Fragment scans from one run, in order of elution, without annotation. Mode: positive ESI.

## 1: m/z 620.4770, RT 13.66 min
  227.2013  100
  227.1917  30
  339.1444  10
  620.4821  8
  271.2260  6
  175.1335  5
  331.2840  4
  551.3524  4
  435.2677  3
  511.9474  3
  585.5519  3
  100.1076  3
  405.2362  3
  507.9237  3

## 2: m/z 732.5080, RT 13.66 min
  206.1411  100
  157.1232  89
  376.2176  73
  715.5292  63
  587.4769  57
  221.1455  53
  385.2565  43
  670.4691  43
  617.8800  41
  302.1673  40
  596.4456  40
  695.5762  40
  557.4648  38
  688.4759  38

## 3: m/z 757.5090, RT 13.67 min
  757.5153  100
  645.9656  5
  101.0592  4
  233.1864  3
  479.4235  3
  616.4901  2
  290.2087  2
  217.1482  1
  312.2930  1
  355.2642  1
  134.0774  1
  741.4274  1
  159.0977  1
  263.0703  1

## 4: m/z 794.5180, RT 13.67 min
  794.5284  100
  291.2274  7
  233.1831  6
  117.0902  5
  350.2646  4
  349.2591  3
  175.1277  3
  233.1694  3
  646.3959  2
  350.2752  2
  163.0770  2
  487.2847  2
  407.3168  2
  209.1169  2

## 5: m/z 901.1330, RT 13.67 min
  901.1363  100
  115.0808  72
  477.3335  65
  407.3062  43
  835.5964  37
  117.0918  33
  349.2440  33
  139.9063  27
  897.6204  24
  59.0533  23
  293.2379  23
  735.5085  22
  172.1025  21
  302.2036  21

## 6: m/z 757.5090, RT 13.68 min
  757.5076  100
  465.6537  8
  291.2341  7
  486.3743  7
  285.1599  6
  375.2517  5
  566.4902  3
  715.5366  3
  401.2140  3
  512.9854  3
  341.0270  2
  653.5045  2
  143.1062  2
  668.4698  2

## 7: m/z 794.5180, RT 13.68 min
  794.5257  100
  175.1347  15
  291.2150  9
  233.1839  7
  117.0945  6
  618.2552  5
  332.2573  5
  776.6118  5
  349.2556  5
  409.2348  4
  449.4450  4
  204.1536  4
  99.0873  3
  526.2954  3

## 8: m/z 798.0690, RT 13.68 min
  186.1254  100
  175.1291  73
  233.1708  56
  734.2476  53
  438.2361  50
  781.5950  46
  675.4477  44
  389.2545  36
  302.7102  31
  186.1358  29
  433.2844  28
  480.3695  27
  752.6113  27
  161.1152  26

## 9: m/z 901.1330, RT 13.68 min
  901.1315  100
  233.1819  27
  215.1424  26
  652.4414  26
  892.6229  20
  445.7416  18
  756.1619  18
  828.3841  18
  244.1662  16
  592.8550  16
  770.4880  16
  454.9433  14
  233.1707  14
  612.1912  14

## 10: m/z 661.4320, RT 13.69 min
  661.4279  100
  607.4103  32
  296.1733  28
  493.2796  20
  141.0529  17
  599.5987  16
  152.1507  15
  617.5435  13
  101.0633  11
  505.3068  11
  569.3714  11
  158.1163  10
  541.3937  10
  89.0558  10

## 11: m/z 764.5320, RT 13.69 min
  764.5254  100
  281.0623  73
  682.9257  70
  117.0918  69
  617.5005  69
  175.1348  60
  469.3645  59
  570.3480  58
  348.2601  55
  228.1314  51
  515.3243  48
  607.4133  47
  510.4196  44
  109.0038  42

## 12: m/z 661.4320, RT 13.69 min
  625.5256  100
  73.0648  92
  405.2612  67
  279.1039  65
  303.2302  59
  159.1229  53
  460.7984  53
  559.4708  53
  404.9504  49
  377.3088  45
  468.4009  45
  651.0455  45
  601.4772  43
  296.1747  41

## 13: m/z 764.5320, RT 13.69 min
  764.5381  100
  552.5309  85
  175.1315  60
  141.1702  58
  683.6296  52
  176.1381  48
  449.3414  43
  597.4750  33
  603.4415  33
  233.1736  32
  641.9378  32
  69.0726  31
  291.2153  31
  332.0822  31

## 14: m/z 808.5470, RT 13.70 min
  808.5504  100
  565.3472  3
  201.1745  3
  101.0589  3
  529.2894  2
  691.4644  2
  723.5977  2
  790.5777  2
  389.3442  2
  431.3213  2
  682.4279  2
  621.4044  2
  192.1816  2
  709.6089  2

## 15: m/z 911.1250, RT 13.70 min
  911.1212  100
  421.3378  4
  395.2752  2
  549.4879  2
  131.1650  2
  674.9904  2
  891.6579  2
  486.7459  2
  175.1322  2
  861.4609  2
  543.3777  2
  117.0937  1
  527.4766  1
  745.4907  1

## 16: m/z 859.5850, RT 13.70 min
  742.2325  100
  88.0784  73
  526.3964  73
  314.2112  64
  160.9400  55
  756.5842  55
  852.2349  55
  364.0916  52
  701.5026  50
  489.9495  48
  586.3188  45
  131.0364  43
  787.5471  43
  193.1534  41

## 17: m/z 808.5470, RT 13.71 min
  808.5519  100
  355.0855  2
  661.5286  2
  772.5835  2
  101.0901  2
  765.7782  2
  503.3478  1
  800.0297  1
  805.3088  1
  157.0993  1
  795.2247  1
  382.1446  1
  597.7529  1
  790.6445  1

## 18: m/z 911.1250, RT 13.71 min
  911.1245  100
  802.5285  3
  175.1449  2
  840.4609  2
  902.8136  2
  486.5886  2
  313.7553  1
  574.2086  1
  871.0118  1
  620.4075  1
  872.6014  1
  894.6747  1
  704.3917  1
  731.6894  1

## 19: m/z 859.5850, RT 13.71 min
  859.5825  100
  734.9900  5
  644.3284  3
  234.1847  3
  622.4135  3
  843.0051  3
  617.3498  2
  787.0281  2
  757.3788  2
  797.6800  2
  528.2859  2
  579.7327  2
  624.4872  2
  366.1910  2

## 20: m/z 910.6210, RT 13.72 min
  910.6156  100
  581.4804  2
  281.6883  2
  313.2740  1
  424.3333  1
  901.6179  1
  636.7168  1
  900.1566  1
  371.1671  1
  652.9210  1
  680.4319  1
  233.1723  1
  734.5146  1
  479.3336  1

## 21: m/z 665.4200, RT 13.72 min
  647.4142  100
  591.3573  63
  609.3708  50
  648.4493  44
  665.4152  38
  535.3076  33
  592.3651  30
  553.3048  26
  648.4081  24
  497.2652  22
  554.3135  21
  647.4499  19
  610.3853  16
  549.4505  15

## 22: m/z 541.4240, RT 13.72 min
  299.1646  100
  117.0974  94
  279.2102  94
  133.0855  86
  261.1542  74
  245.1907  71
  451.2175  71
  285.3046  66
  317.9445  63
  519.2799  60
  178.1168  57
  222.1324  54
  197.1835  51
  284.9914  51

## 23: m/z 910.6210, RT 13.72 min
  910.6130  100
  333.2406  2
  591.3887  2
  888.6859  2
  829.6921  2
  261.7165  2
  580.7704  2
  59.0568  2
  875.6866  1
  101.0826  1
  131.0734  1
  173.1153  1
  257.1922  1
  400.9737  1

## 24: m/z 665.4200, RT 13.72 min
  609.3738  100
  647.4285  97
  591.3619  89
  553.3022  45
  592.3809  42
  648.4240  37
  553.3299  35
  592.3496  28
  497.2610  25
  535.2975  20
  439.2088  17
  553.2747  16
  257.9767  16
  535.3157  14

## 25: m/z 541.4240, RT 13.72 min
  278.1990  100
  139.0802  84
  409.9207  76
  361.8075  58
  210.1489  55
  252.1811  55
  497.4521  55
  515.2858  55
  525.4063  53
  133.0866  50
  138.0918  50
  157.0894  50
  437.4156  50
  499.3918  50

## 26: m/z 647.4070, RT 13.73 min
  535.2866  100
  117.0935  39
  266.1989  39
  97.1055  33
  472.9160  32
  591.3655  32
  173.1599  30
  335.2231  25
  271.0942  25
  310.2850  25
  320.2581  25
  253.2198  24
  603.4656  24
  283.2668  23

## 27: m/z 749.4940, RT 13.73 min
  584.4468  100
  238.1804  95
  707.9902  95
  603.3251  85
  425.2729  67
  289.2268  62
  196.1317  58
  155.0633  55
  215.1658  55
  639.1365  48
  646.5152  48
  158.0955  43
  251.1760  42
  709.4968  38

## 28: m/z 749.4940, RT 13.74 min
  749.4907  100
  117.0947  9
  658.4918  7
  314.1775  6
  448.7202  5
  205.1603  4
  227.1113  4
  486.2150  4
  87.0621  4
  389.2466  4
  666.0969  4
  519.3521  4
  575.2599  3
  448.7650  3

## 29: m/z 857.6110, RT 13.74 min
  857.6016  100
  175.1334  44
  186.1183  39
  244.1655  36
  849.6888  34
  143.0920  30
  207.9229  29
  157.1058  27
  268.2762  27
  302.1986  25
  578.8611  25
  87.0430  23
  186.1331  22
  331.2102  22

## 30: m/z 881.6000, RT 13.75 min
  881.6024  100
  510.3954  3
  157.1289  3
  819.6997  3
  89.0638  2
  563.3129  2
  548.5380  2
  853.5287  2
  621.5458  2
  863.7299  2
  462.2496  1
  851.4876  1
  646.8481  1
  797.5499  1

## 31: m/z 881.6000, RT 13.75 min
  881.5997  100
  847.5404  3
  707.4922  2
  629.5980  2
  812.6047  2
  583.4122  2
  715.4902  2
  117.0916  2
  464.4239  2
  314.1950  2
  874.1689  2
  605.4711  2
  808.6224  2
  624.9919  2

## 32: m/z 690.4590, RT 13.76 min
  513.9496  100
  548.4457  61
  175.1316  43
  356.3516  42
  337.1758  33
  647.3765  33
  636.5494  32
  315.1860  29
  489.8931  27
  655.5356  27
  177.1229  24
  422.3711  24
  327.2539  23
  171.1712  21

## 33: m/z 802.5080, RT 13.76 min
  802.5035  100
  549.8615  8
  757.5269  7
  175.1297  7
  570.4246  6
  128.0875  5
  602.4093  5
  407.3027  5
  349.1960  4
  565.3246  4
  198.1424  3
  605.5031  3
  285.3094  3
  784.5555  3

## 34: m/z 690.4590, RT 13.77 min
  526.3275  100
  261.2299  38
  389.2340  29
  157.1315  27
  441.2853  25
  497.5252  25
  600.5353  25
  593.5372  24
  632.6766  24
  632.9113  24
  486.2951  23
  491.4416  21
  161.1360  20
  375.3206  19

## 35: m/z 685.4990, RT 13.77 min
  430.0933  100
  227.1954  93
  542.4506  93
  389.2655  90
  625.3984  88
  187.1451  83
  502.5390  83
  117.0889  71
  157.1164  67
  622.3613  67
  668.4196  64
  166.0942  62
  388.2234  57
  668.9462  57

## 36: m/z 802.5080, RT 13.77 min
  802.5135  100
  521.4352  7
  175.1356  4
  579.5532  4
  341.2818  3
  689.5442  3
  755.4531  3
  697.6189  3
  342.3455  2
  758.3843  2
  118.1000  2
  793.9246  2
  157.1236  2
  473.2744  2

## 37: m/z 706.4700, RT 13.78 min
  416.7363  100
  663.4585  80
  441.9252  61
  419.3347  54
  123.1231  46
  521.3240  46
  664.4729  46
  57.0368  45
  375.2122  39
  520.3900  39
  617.5923  39
  315.3227  37
  607.3990  37
  420.2046  36

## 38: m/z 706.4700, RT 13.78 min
  706.4628  100
  563.4019  75
  663.4498  25
  453.3217  20
  664.4626  20
  644.5592  19
  396.4150  18
  646.0698  15
  448.3277  14
  653.5024  14
  672.3940  14
  669.5181  14
  175.1264  13
  349.2546  13

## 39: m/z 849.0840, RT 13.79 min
  175.1367  100
  395.3046  89
  222.1396  87
  360.2579  80
  215.1456  70
  382.7765  70
  487.3270  69
  161.1164  49
  313.2022  44
  497.3381  44
  545.3668  44
  273.1715  38
  291.2198  36
  666.4796  36

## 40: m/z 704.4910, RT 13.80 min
  252.1284  100
  641.5676  82
  563.3626  77
  339.2685  75
  448.3100  75
  669.5224  75
  280.1037  70
  345.2295  68
  634.3997  68
  244.1665  61
  686.4278  59
  513.4553  55
  650.5712  55
  291.1269  52

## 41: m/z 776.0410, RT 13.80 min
  186.1292  100
  101.0610  92
  157.1010  53
  689.5409  48
  177.1256  45
  175.1382  41
  186.1193  37
  117.0886  34
  563.3469  34
  448.2931  32
  406.9681  30
  599.5001  29
  714.4958  28
  371.1060  27

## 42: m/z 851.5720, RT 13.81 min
  851.5690  100
  337.2307  6
  461.2604  6
  504.3122  6
  813.3915  6
  159.1389  5
  346.7248  5
  823.0570  5
  830.5526  5
  830.5921  5
  729.6555  5
  823.5535  5
  660.6165  4
  807.3602  4

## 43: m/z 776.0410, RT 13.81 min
  101.0616  100
  235.1643  47
  59.0537  39
  115.0795  39
  236.1502  37
  563.3828  35
  389.2520  34
  313.1950  31
  333.2316  24
  650.2913  24
  762.6665  24
  215.1443  23
  233.1801  23
  291.2166  21

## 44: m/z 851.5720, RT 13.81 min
  851.5756  100
  572.2034  7
  355.3061  6
  569.6548  5
  790.4412  5
  663.4504  5
  551.5030  4
  757.5317  4
  807.6682  4
  816.6125  4
  447.3309  4
  663.5231  4
  175.8563  4
  379.3645  4

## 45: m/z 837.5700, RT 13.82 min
  837.5692  100
  625.4984  4
  810.6463  2
  159.1400  1
  140.0798  1
  239.2044  1
  151.1532  1
  409.2906  1
  493.3272  1
  637.3639  1
  564.6122  1
  411.3014  1
  635.0788  1
  757.3476  1

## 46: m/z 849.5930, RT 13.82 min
  100.0911  100
  443.7846  70
  441.3290  63
  178.1039  58
  417.0294  56
  425.7815  53
  356.0924  47
  534.3754  42
  87.0476  40
  355.0676  40
  555.8858  39
  565.2778  39
  154.0950  37
  186.1165  37

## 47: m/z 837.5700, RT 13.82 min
  837.5712  100
  645.1876  1
  786.5522  1
  448.6743  1
  526.2142  1
  793.6777  1
  437.2788  1
  491.0399  1
  648.4484  1
  353.1874  1
  478.2766  1
  448.2870  1
  627.4478  1
  264.0844  1

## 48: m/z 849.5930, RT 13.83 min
  822.5482  100
  59.0572  73
  587.2576  69
  725.6500  61
  215.1514  59
  803.6494  59
  365.2582  56
  294.2256  47
  209.1568  40
  222.1269  39
  429.2891  39
  808.9708  36
  338.7192  34
  333.2269  33

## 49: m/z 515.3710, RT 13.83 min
  208.1444  100
  207.1351  82
  346.2856  82
  412.3791  82
  214.1976  74
  307.1110  74
  474.3867  74
  374.3081  71
  415.3536  71
  244.1570  65
  506.7893  62
  507.4804  62
  398.2519  59
  121.1005  56

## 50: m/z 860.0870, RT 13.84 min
  860.0814  100
  548.0220  4
  691.5273  4
  312.7674  3
  398.1867  3
  818.9073  3
  817.0582  3
  243.1541  3
  834.1535  3
  261.1213  2

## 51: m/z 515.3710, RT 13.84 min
  177.1113  100
  378.2811  97
  469.3165  85
  271.2117  72
  257.1859  70
  476.2322  70
  418.0906  67
  271.7708  60
  320.2631  60
  261.1877  55
  283.2682  53
  244.1723  50
  306.1533  50
  435.1856  50

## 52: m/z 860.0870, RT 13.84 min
  860.0808  100
  837.2433  9
  572.3091  5
  817.0431  5
  244.1678  4
  819.6512  4
  541.3295  4
  719.5274  4
  175.1331  4
  371.2963  4
  803.5585  4
  798.6761  4
  382.2186  3
  588.4534  3

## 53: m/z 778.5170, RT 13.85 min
  778.5197  100
  650.4606  2
  418.2468  2
  295.2674  2
  385.2613  2
  607.3501  2
  555.3631  1
  502.6732  1
  573.3112  1
  654.9457  1
  449.3012  1
  313.2083  1
  175.1317  1
  422.2979  1

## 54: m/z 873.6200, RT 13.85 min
  873.6235  100
  477.2077  13
  820.6905  12
  487.4200  11
  837.7861  9
  607.1428  9
  595.4407  8
  281.0593  8
  779.6342  8
  416.3951  8
  856.9181  8
  847.6304  7
  491.3559  6
  856.5972  6

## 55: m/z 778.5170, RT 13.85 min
  778.5240  100
  551.5126  2
  738.0509  1
  488.8610  1
  762.7128  1
  678.5587  1
  155.0665  1
  235.1081  1
  532.4315  1
  334.2437  1
  225.1636  1
  294.2155  1
  663.9653  1
  750.2792  1

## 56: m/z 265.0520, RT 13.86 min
  165.9802  100
  166.9839  13
  183.0071  12
  196.9687  7
  182.9902  5
  150.0280  4
  208.0277  4
  223.9817  4
  83.0796  4
  56.0545  4
  123.0120  4

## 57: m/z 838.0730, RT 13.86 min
  838.0698  100
  167.1356  5
  786.5501  3
  233.1823  3
  758.2031  2
  796.5673  2
  491.4184  2
  465.3415  1
  591.4349  1
  620.1697  1
  233.1633  1
  783.4554  1
  531.3158  1
  635.7861  1

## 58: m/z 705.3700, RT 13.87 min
  531.3162  100
  433.2684  60
  531.3898  58
  625.5331  57
  539.5872  55
  643.5522  53
  663.4568  47
  166.0886  45
  370.9535  45
  415.8410  45
  541.3271  43
  548.3967  43
  551.3167  41
  638.7288  41

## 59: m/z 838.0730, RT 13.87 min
  838.0705  100
  714.7586  4
  554.4048  3
  662.6599  2
  820.6340  2
  281.1796  2
  233.1780  2
  582.4141  1
  819.5543  1
  695.8719  1
  101.0594  1
  112.9876  1
  175.1360  1
  355.0631  1

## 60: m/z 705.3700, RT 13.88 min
  409.4199  100
  607.3923  58
  643.4634  54
  663.4580  54
  376.3315  52
  584.3969  45
  214.1377  41
  383.6779  39
  505.3141  37
  548.4551  37
  89.0551  35
  116.1071  35
  363.2273  35
  665.9428  35

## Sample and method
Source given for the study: cover crops
Preparation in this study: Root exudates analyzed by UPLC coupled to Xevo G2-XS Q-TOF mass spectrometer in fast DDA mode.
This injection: material: root exudate
Data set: CoverCrop RootExudates LCMS/MS DDA
Tags: cover crops
